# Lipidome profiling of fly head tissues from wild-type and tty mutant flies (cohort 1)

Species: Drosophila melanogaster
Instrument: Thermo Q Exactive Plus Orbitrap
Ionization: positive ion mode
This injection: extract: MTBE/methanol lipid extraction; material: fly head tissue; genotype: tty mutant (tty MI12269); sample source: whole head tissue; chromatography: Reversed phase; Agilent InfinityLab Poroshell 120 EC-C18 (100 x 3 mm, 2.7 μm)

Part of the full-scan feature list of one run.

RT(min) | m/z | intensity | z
14.83 | 754.656 | 6.8e5 | -
14.85 | 654.567 | 1.2e7 | 1
14.85 | 724.645 | 5.6e5 | 1
14.86 | 692.583 | 7.3e5 | 1
14.91 | 680.583 | 2.9e6 | 1
14.91 | 850.535 | 1.3e6 | -
14.91 | 780.672 | 7.8e5 | -
14.91 | 806.687 | 5.4e5 | -
14.92 | 668.583 | 2.9e6 | 1
14.93 | 851.538 | 9.5e5 | -
14.99 | 656.583 | 8.7e6 | 1
15.00 | 706.598 | 1.5e6 | 1
15.03 | 694.598 | 2.9e6 | 1
15.03 | 710.630 | 7.7e5 | -
15.03 | 782.688 | 6.7e5 | -
15.07 | 682.598 | 1.8e7 | 1
15.07 | 808.703 | 1.1e6 | 1
15.07 | 752.676 | 8.0e5 | 1
15.09 | 670.599 | 2.7e6 | 1
15.09 | 766.692 | 9.4e5 | -
15.11 | 814.671 | 4.9e6 | 1
15.11 | 720.614 | 1.4e6 | 1
15.11 | 834.718 | 1.1e6 | 1
15.12 | 778.692 | 6.8e5 | 1
15.13 | 708.614 | 1.7e7 | 1
15.13 | 954.598 | 9.3e5 | 1
15.17 | 696.614 | 8.5e6 | 1
15.17 | 712.645 | 1.4e6 | 1
15.18 | 734.629 | 7.7e6 | 1
15.19 | 684.614 | 6.5e7 | 1
15.19 | 689.569 | 1.1e6 | 1
15.19 | 744.592 | 1.1e6 | 1
15.19 | 792.708 | 7.6e5 | 1
15.19 | 860.734 | 5.4e5 | 1
15.23 | 722.629 | 6.2e6 | 1
15.23 | 768.707 | 4.9e6 | 1
15.23 | 754.692 | 3.4e6 | 1
15.23 | 439.378 | 9.5e5 | -
15.23 | 738.661 | 1.4e6 | -
15.24 | 836.734 | 1.0e6 | -
15.27 | 760.645 | 2.1e6 | 1
15.30 | 710.629 | 8.7e7 | 1
15.30 | 780.707 | 4.3e6 | 1
15.30 | 713.637 | 1.7e6 | 1
15.30 | 700.636 | 1.3e6 | 1
15.30 | 715.584 | 1.1e6 | 1
15.30 | 837.737 | 5.6e5 | -
15.30 | 698.630 | 1.1e7 | -
15.30 | 794.723 | 5.5e6 | 1
15.30 | 748.645 | 2.3e6 | -
15.30 | 764.676 | 8.8e5 | -
15.30 | 465.394 | 5.3e5 | -
15.33 | 699.633 | 5.4e6 | -
15.33 | 749.648 | 1.2e6 | -
15.33 | 862.749 | 8.0e5 | 1
15.34 | 738.651 | 8.5e6 | 1
15.36 | 736.645 | 6.4e7 | 1
15.36 | 820.739 | 3.5e6 | 1
15.36 | 806.723 | 2.7e6 | 1
15.36 | 741.600 | 9.4e5 | -
15.37 | 724.645 | 1.8e7 | 1
15.37 | 774.660 | 9.5e5 | 1
15.37 | 786.660 | 7.0e5 | -
15.39 | 762.660 | 3.2e7 | 1
15.39 | 832.739 | 1.1e6 | 1
15.40 | 740.677 | 1.5e6 | 1
15.40 | 846.754 | 1.4e6 | 1
15.42 | 717.600 | 1.1e6 | 1
15.42 | 751.664 | 6.2e6 | 1
15.44 | 712.645 | 1.5e8 | 1
15.45 | 796.739 | 1.4e7 | -
15.45 | 750.660 | 1.2e7 | -
15.45 | 782.723 | 8.8e6 | 1
15.45 | 788.676 | 8.6e6 | 1
15.45 | 467.410 | 3.5e6 | -
15.46 | 767.696 | 1.3e6 | -
15.48 | 797.742 | 7.8e6 | 1
15.48 | 741.669 | 5.0e6 | -
15.48 | 743.616 | 1.5e6 | -
15.48 | 810.745 | 1.5e6 | 1
15.48 | 468.413 | 1.1e6 | 1
15.48 | 778.682 | 7.2e5 | -
15.50 | 738.661 | 2.1e8 | 1
15.50 | 822.754 | 1.7e7 | 1
15.50 | 808.739 | 1.1e7 | 1
15.50 | 776.676 | 6.0e6 | 1
15.50 | 814.692 | 2.2e6 | -
15.50 | 744.619 | 9.2e5 | -
15.51 | 742.672 | 7.7e5 | 1
15.51 | 864.765 | 6.4e5 | -
15.54 | 493.425 | 1.8e6 | 1
15.55 | 764.676 | 1.5e8 | 1
15.55 | 726.661 | 1.5e7 | 1
15.55 | 850.776 | 1.8e6 | 1
15.55 | 815.695 | 1.1e6 | -
15.55 | 834.754 | 6.3e6 | 1
15.56 | 767.684 | 3.7e6 | -
15.58 | 882.732 | 5.3e5 | 1
15.59 | 812.655 | 1.1e7 | 1
15.59 | 802.691 | 2.2e6 | 1
15.59 | 769.631 | 1.1e6 | 1
15.60 | 790.692 | 8.6e7 | 1
15.60 | 752.676 | 3.0e7 | 1
15.60 | 848.770 | 1.0e7 | 1
15.60 | 874.786 | 3.9e6 | -
15.60 | 795.628 | 1.4e6 | 1
15.60 | 795.647 | 8.0e5 | -
15.60 | 519.441 | 7.7e5 | -
15.60 | 768.688 | 5.3e5 | -
15.62 | 876.792 | 8.2e5 | -
15.62 | 860.770 | 2.8e6 | -
15.64 | 875.789 | 2.5e6 | -
15.65 | 861.773 | 1.7e6 | -
15.66 | 816.707 | 2.7e7 | 1
15.66 | 778.691 | 2.5e7 | 1
15.66 | 900.801 | 1.2e6 | 1
15.66 | 886.785 | 7.3e5 | 1
15.67 | 496.444 | 7.3e5 | -
15.69 | 745.632 | 8.2e5 | 1
15.70 | 740.676 | 1.1e8 | 1
15.70 | 824.770 | 1.1e7 | 1
15.70 | 804.707 | 1.1e7 | 1
15.70 | 810.754 | 7.4e6 | 1
15.70 | 495.441 | 2.6e6 | -
15.70 | 771.647 | 1.5e6 | 1
15.71 | 766.692 | 2.5e8 | 1
15.71 | 842.723 | 5.3e6 | 1
15.71 | 838.776 | 2.5e6 | -
15.71 | 565.911 | 7.1e5 | 1
15.72 | 836.770 | 1.3e7 | -
15.73 | 850.785 | 2.1e7 | -
15.73 | 593.942 | 5.9e5 | -
15.74 | 521.457 | 2.7e6 | 1
15.76 | 851.789 | 1.3e7 | -
15.76 | 837.773 | 7.8e6 | -
15.76 | 868.739 | 7.3e5 | 1
15.77 | 792.707 | 2.2e8 | 1
15.79 | 862.785 | 1.0e7 | 1
15.79 | 831.726 | 1.5e6 | 1
15.79 | 798.667 | 6.7e5 | -
15.80 | 756.699 | 1.0e6 | -
15.81 | 796.720 | 9.6e5 | -
15.82 | 876.801 | 1.5e7 | 1
15.82 | 754.692 | 7.6e6 | 1
15.82 | 797.663 | 1.1e6 | -
15.83 | 830.722 | 2.7e6 | -
15.84 | 822.735 | 8.7e5 | -
15.85 | 547.472 | 1.1e6 | -
15.88 | 818.723 | 1.6e8 | 1
15.88 | 780.708 | 3.7e7 | 1
15.88 | 888.801 | 6.2e6 | 1
15.88 | 856.738 | 6.7e5 | -
15.89 | 844.738 | 5.8e7 | 1
15.89 | 902.817 | 9.1e6 | 1
15.89 | 914.817 | 1.6e6 | 1
15.89 | 823.678 | 1.0e6 | 1
15.91 | 806.723 | 4.2e7 | 1
15.91 | 928.833 | 2.6e6 | 1
15.91 | 809.732 | 1.4e6 | 1
15.95 | 768.708 | 3.5e7 | 1
15.95 | 870.754 | 7.7e6 | 1
15.96 | 832.738 | 1.4e7 | 1
15.96 | 852.802 | 4.3e6 | 1
15.96 | 838.786 | 2.9e6 | 1
15.97 | 864.801 | 1.5e7 | 1
15.97 | 799.678 | 1.4e6 | 1
15.98 | 794.723 | 2.4e8 | 1
15.98 | 523.472 | 6.7e5 | 1
15.99 | 880.718 | 1.2e6 | 1
16.00 | 878.817 | 2.2e7 | 1
16.00 | 550.491 | 7.4e5 | -
16.00 | 867.810 | 6.1e5 | 1
16.00 | 881.826 | 1.0e6 | -
16.04 | 549.488 | 1.9e6 | -
16.04 | 825.693 | 1.2e6 | -
16.05 | 821.742 | 1.6e8 | -
16.06 | 896.771 | 7.1e5 | -
16.07 | 820.739 | 2.8e8 | -
16.07 | 904.832 | 2.1e7 | 1
16.07 | 890.817 | 1.4e7 | 1
16.07 | 782.724 | 2.9e6 | 1
16.07 | 858.754 | 2.2e6 | 1
16.07 | 824.750 | 1.7e6 | 1
16.08 | 575.503 | 6.9e5 | -
16.09 | 826.696 | 8.7e5 | -
16.13 | 846.754 | 1.4e8 | 1
16.13 | 930.848 | 7.8e6 | 1
16.13 | 916.833 | 5.5e6 | 1
16.14 | 810.746 | 5.5e6 | 1
16.14 | 850.766 | 7.7e5 | -
16.19 | 808.739 | 3.5e7 | 1
16.19 | 834.754 | 4.3e7 | 1
16.19 | 872.770 | 4.0e7 | 1
16.19 | 956.864 | 1.7e6 | 1
16.19 | 942.848 | 1.3e6 | 1
16.19 | 851.708 | 8.9e5 | 1
16.20 | 379.336 | 7.4e5 | 1
16.23 | 860.769 | 1.1e7 | 1
16.23 | 898.785 | 2.6e6 | 1
16.23 | 867.821 | 6.2e5 | 1
16.24 | 797.743 | 6.9e6 | 1
16.24 | 881.836 | 9.7e5 | -
16.25 | 829.798 | 4.6e6 | 1
16.26 | 827.710 | 1.3e6 | -
16.28 | 822.755 | 2.3e8 | 1
16.28 | 892.832 | 1.5e7 | 1
16.28 | 907.851 | 1.4e7 | -
16.29 | 909.858 | 9.6e5 | -
16.32 | 906.848 | 2.2e7 | -
16.32 | 918.848 | 1.2e7 | 1
16.32 | 908.855 | 4.7e6 | -
16.33 | 848.770 | 2.5e8 | 1
16.33 | 932.864 | 1.9e7 | 1
16.33 | 828.713 | 8.1e5 | -
16.33 | 463.346 | 8.0e5 | -
16.39 | 854.728 | 8.2e5 | -
16.41 | 958.880 | 4.0e6 | 1
16.41 | 811.759 | 9.2e5 | -
16.42 | 853.725 | 1.4e6 | -
16.43 | 874.785 | 7.3e7 | 1
16.43 | 944.864 | 2.8e6 | 1
16.44 | 886.785 | 9.8e5 | 1
16.46 | 838.777 | 5.0e6 | 1
16.49 | 836.771 | 3.0e7 | 1
16.49 | 900.801 | 7.9e6 | 1
16.49 | 879.740 | 7.1e5 | 1
16.50 | 862.785 | 2.6e7 | 1
16.52 | 367.336 | 3.8e6 | -
16.53 | 888.801 | 3.3e6 | 1
16.55 | 368.339 | 1.1e6 | 1
16.56 | 825.774 | 3.6e6 | 1
16.56 | 650.587 | 9.3e5 | 1
16.58 | 664.603 | 7.3e5 | -
16.59 | 850.786 | 1.3e8 | 1
16.59 | 920.864 | 7.0e6 | 1
16.59 | 935.883 | 6.3e6 | -
16.59 | 855.741 | 1.4e6 | -
16.63 | 934.879 | 9.5e6 | -
16.63 | 936.886 | 1.9e6 | -
16.64 | 577.519 | 1.2e6 | 1
16.64 | 856.744 | 8.1e5 | -
16.64 | 377.320 | 7.1e5 | 1
16.66 | 937.889 | 5.2e5 | 1
16.67 | 876.801 | 1.4e8 | 1
16.67 | 960.895 | 7.5e6 | 1
16.67 | 946.879 | 5.8e6 | 1
16.67 | 462.342 | 2.8e6 | -
16.68 | 676.603 | 1.3e6 | 1
16.69 | 881.756 | 1.5e6 | 1
16.69 | 449.330 | 7.1e5 | -
16.70 | 948.889 | 1.3e6 | -
16.70 | 839.790 | 6.9e5 | -
16.70 | 903.820 | 4.9e6 | -
16.75 | 864.802 | 1.4e7 | 1
16.75 | 902.817 | 8.0e6 | -
16.81 | 448.327 | 2.7e6 | -
16.82 | 890.817 | 6.2e6 | 1
16.85 | 834.791 | 1.2e6 | -
16.86 | 916.833 | 5.8e5 | -
16.89 | 650.595 | 1.3e6 | -
16.89 | 835.794 | 6.7e5 | -
16.89 | 671.574 | 5.6e5 | -
16.91 | 367.336 | 2.4e7 | 1
16.91 | 666.618 | 5.2e6 | 1
16.91 | 649.592 | 2.6e6 | -
16.91 | 853.806 | 1.3e6 | 1
16.92 | 860.806 | 1.0e6 | 1
16.94 | 962.911 | 1.0e6 | 1
16.94 | 949.899 | 6.5e5 | 1
16.95 | 878.816 | 2.4e7 | 1
16.96 | 680.624 | 1.3e6 | 1
16.98 | 379.336 | 3.0e7 | 1
16.98 | 678.618 | 1.2e7 | 1
16.98 | 661.592 | 2.3e6 | 1
16.98 | 883.772 | 6.7e5 | 1
16.98 | 683.574 | 6.6e5 | 1
16.99 | 904.833 | 6.4e6 | -
17.02 | 905.836 | 4.3e6 | -
17.05 | 930.848 | 1.1e6 | 1
17.11 | 381.351 | 2.2e7 | 1
17.11 | 681.637 | 3.3e6 | -
17.11 | 892.833 | 2.8e6 | 1
17.11 | 664.611 | 1.7e6 | 1
17.11 | 383.367 | 8.4e5 | -
17.15 | 682.641 | 8.4e5 | -
17.15 | 680.634 | 6.3e6 | -
17.15 | 663.608 | 3.1e6 | -
17.15 | 685.589 | 8.1e5 | 1
17.16 | 836.806 | 5.8e5 | 1
17.21 | 862.822 | 1.3e6 | 1
17.23 | 397.383 | 1.1e6 | 1
17.27 | 880.833 | 9.4e5 | 1
17.27 | 889.841 | 5.4e5 | 1
17.29 | 369.352 | 5.9e7 | 1
17.29 | 888.838 | 8.6e5 | -
17.33 | 675.678 | 2.4e7 | 1
17.33 | 906.848 | 3.6e6 | 1
17.33 | 674.672 | 1.5e6 | -
17.33 | 694.649 | 1.1e6 | 1
17.34 | 395.367 | 1.6e6 | 1
17.34 | 703.709 | 7.4e5 | 1
17.35 | 932.864 | 2.5e6 | 1
17.41 | 958.880 | 9.7e5 | -
17.41 | 391.284 | 8.8e5 | 1
17.44 | 959.883 | 6.4e5 | -
17.45 | 371.316 | 7.4e5 | -
17.52 | 682.650 | 2.2e6 | -
17.54 | 383.367 | 6.2e6 | 1
17.54 | 683.653 | 1.1e6 | -
17.66 | 397.383 | 7.1e6 | 1
17.66 | 696.666 | 3.0e6 | 1
17.74 | 934.880 | 9.7e5 | 1
17.76 | 961.899 | 9.2e5 | 1
17.79 | 960.896 | 1.3e6 | -
17.80 | 986.911 | 5.7e5 | 1
17.92 | 338.342 | 6.8e5 | -
17.98 | 419.316 | 5.8e5 | -
18.17 | 1195.125 | 8.2e5 | 1
21.03 | 383.204 | 1.2e6 | -
